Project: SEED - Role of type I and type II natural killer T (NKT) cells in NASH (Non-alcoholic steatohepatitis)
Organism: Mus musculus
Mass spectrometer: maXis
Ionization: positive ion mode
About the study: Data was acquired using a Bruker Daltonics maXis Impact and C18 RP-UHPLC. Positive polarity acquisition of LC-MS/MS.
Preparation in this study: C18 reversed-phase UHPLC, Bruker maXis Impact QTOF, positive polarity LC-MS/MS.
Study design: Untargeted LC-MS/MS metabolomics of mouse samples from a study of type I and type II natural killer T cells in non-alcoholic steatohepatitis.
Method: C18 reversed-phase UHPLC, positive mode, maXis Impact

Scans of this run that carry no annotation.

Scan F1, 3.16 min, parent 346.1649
low abundance, <10% | 101.060	168.081	116.070	136.075	112.086	110.071	84.083	256.135	156.082	287.142	258.125	198.090	123.049	130.088	91.054	300.157	171.072	207.091	187.098	130.066	150.092	152.053	216.102	72.083	299.187	195.115	144.103	213.127
less abundant, 10-30% | 286.141	246.112	185.083	186.090	184.076
abundant, >30% | 346.165	285.135	284.127

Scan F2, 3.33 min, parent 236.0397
low abundance, <10% | 234.148	221.985	208.007	216.941	217.990	192.034	174.021	137.109	116.049	190.017	95.058	124.077	184.005	136.111	94.067	234.109	217.071
less abundant, 10-30% | 220.028	144.045	210.044	160.081	202.018	163.057	134.061
abundant, >30% | 162.055

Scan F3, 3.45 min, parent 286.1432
low abundance, <10% | 168.101	84.081	101.058	225.098	137.057	168.078	207.097	156.080	140.072	114.065	188.071	211.083
less abundant, 10-30% | 86.098	187.094
abundant, >30% | 186.092	286.144

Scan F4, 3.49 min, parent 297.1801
low abundance, <10% | 279.169	181.105	84.080	120.080	198.113	197.128	295.163	179.118	150.090	190.086	162.105	153.046	158.926	175.121	148.110	193.100	195.112	295.202	101.061
abundant, >30% | 297.181	180.102

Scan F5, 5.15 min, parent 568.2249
low abundance, <10% | 430.234	465.251	529.200	546.216	355.262	543.198	445.228	510.192	394.211	561.201	547.211	525.185	431.234	427.214	511.192	466.258
less abundant, 10-30% | 528.201	509.189	393.210	448.247	491.177	412.224
abundant, >30% | 527.199	447.241	429.232	411.221	545.209

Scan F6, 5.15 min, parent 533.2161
low abundance, <10% | 418.243	531.328	355.265	415.229	531.368	465.246	531.211	433.229	356.265	530.350	447.248	144.936	483.255	463.237	436.250	513.184	107.085	419.246
less abundant, 10-30% | 417.239	533.216	413.263	435.248
abundant, >30% | 142.939

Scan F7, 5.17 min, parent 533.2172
low abundance, <10% | 435.248	531.364	483.262	355.265	531.342	465.255	531.296	530.350	418.243	159.116	415.239	531.195	105.070	429.227	144.935	484.279	415.324	414.268	236.145	156.077	463.236	397.228	447.242	187.150	515.226	199.150	416.322	513.192	367.163	160.952	419.233	448.245
less abundant, 10-30% | 417.240	533.217	413.265
abundant, >30% | 142.938

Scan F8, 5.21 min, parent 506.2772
low abundance, <10% | 429.259	159.118	374.276	504.312	411.252	371.258	199.147	201.163	175.148	353.246	245.152	355.208	213.168	95.087	215.179	431.276	503.296	142.941	229.158	255.172	215.143	133.100	145.099	357.273	147.119	193.124	149.133	261.180	184.075	187.154	177.167	413.205
less abundant, 10-30% | 356.268	373.275
abundant, >30% | 355.264	413.268

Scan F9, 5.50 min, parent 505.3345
low abundance, <10% | 503.326	175.147	312.192	105.069	147.116	107.086	199.149	502.332	142.939	448.254	159.118	355.262	135.122	221.155	429.239	373.278	445.213	133.099	483.271	187.147	217.163	109.102	427.197	136.074	259.138
less abundant, 10-30% | 447.239	465.254
abundant, >30% | 505.335

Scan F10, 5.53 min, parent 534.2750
low abundance, <10% | 531.363	411.223	493.246	512.266	495.303	399.325	445.225	484.266	464.241	482.256	161.133	532.329	430.236	159.118	532.371	467.255	463.146	468.257	511.177	145.105	466.188	449.240	515.338
less abundant, 10-30% | 466.254	483.263	463.239	511.260	429.232	481.246	448.246
abundant, >30% | 465.253	447.242

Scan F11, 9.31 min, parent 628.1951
low abundance, <10% | 267.999	224.064	286.011	297.085	73.048	373.097	341.018	372.100	360.030	301.059	361.026	167.058	207.030	430.091	149.045	287.008	226.044	282.049	91.059	358.069	283.049	342.025	445.123
less abundant, 10-30% | 285.010	225.045	371.102	359.026	281.050	357.069	300.062	267.001	429.091
abundant, >30% | 355.070	223.064	299.063	356.071

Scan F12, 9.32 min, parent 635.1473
low abundance, <10% | 633.066	357.069	358.071	359.070	633.394
abundant, >30% | 633.150	635.147

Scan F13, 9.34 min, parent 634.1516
less abundant, 10-30% | 356.073	357.065	225.043	226.949	223.066	226.062	355.075	287.002	345.015	432.088
abundant, >30% | 634.148	358.071

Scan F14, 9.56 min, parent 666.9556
abundant, >30% | 87.047

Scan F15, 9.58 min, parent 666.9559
less abundant, 10-30% | 646.940	647.439	417.247	663.458	664.433
abundant, >30% | 87.044

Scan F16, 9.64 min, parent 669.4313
low abundance, <10% | 646.937
less abundant, 10-30% | 87.045
abundant, >30% | 669.433

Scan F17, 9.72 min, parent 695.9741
less abundant, 10-30% | 341.193	563.374
abundant, >30% | 87.045	675.461	675.956

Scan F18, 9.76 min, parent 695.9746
less abundant, 10-30% | 693.455	417.247
abundant, >30% | 87.045	117.092	675.432

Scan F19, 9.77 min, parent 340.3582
less abundant, 10-30% | 88.077
abundant, >30% | 340.359

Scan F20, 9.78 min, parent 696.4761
abundant, >30% | 87.044	675.953	233.174

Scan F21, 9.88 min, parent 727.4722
low abundance, <10% | 203.127	145.089	725.147	704.467	81.032	725.494	704.981	705.477
less abundant, 10-30% | 87.045
abundant, >30% | 727.473

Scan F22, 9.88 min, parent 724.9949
less abundant, 10-30% | 117.088	200.124	704.975
abundant, >30% | 87.043	203.124

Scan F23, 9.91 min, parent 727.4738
low abundance, <10% | 725.493	203.130	725.136	704.467	686.209	725.828	139.073
less abundant, 10-30% | 87.044
abundant, >30% | 727.475

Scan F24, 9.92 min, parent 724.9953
less abundant, 10-30% | 704.979
abundant, >30% | 87.044	203.130

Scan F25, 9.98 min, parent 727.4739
low abundance, <10% | 725.838	216.929	591.372	203.128	724.790
less abundant, 10-30% | 87.045	725.490	725.151
abundant, >30% | 727.475

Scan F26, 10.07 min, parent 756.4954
low abundance, <10% | 734.499	203.127	733.499	145.091	229.146	754.838	417.248	88.051
less abundant, 10-30% | 87.045
abundant, >30% | 756.494

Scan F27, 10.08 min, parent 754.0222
less abundant, 10-30% | 417.252	145.083	733.498	175.136
abundant, >30% | 87.045	203.123	200.124

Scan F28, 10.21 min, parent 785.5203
low abundance, <10% | 203.128	200.119	783.535	341.190	319.210	783.041	99.084	649.419	261.174	229.148
less abundant, 10-30% | 87.045
abundant, >30% | 785.515

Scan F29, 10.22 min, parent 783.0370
less abundant, 10-30% | 200.122	88.049
abundant, >30% | 87.045	203.128

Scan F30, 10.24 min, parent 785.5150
low abundance, <10% | 203.128	783.185	200.123	417.248	762.521	782.194	783.537
less abundant, 10-30% | 87.045
abundant, >30% | 785.515
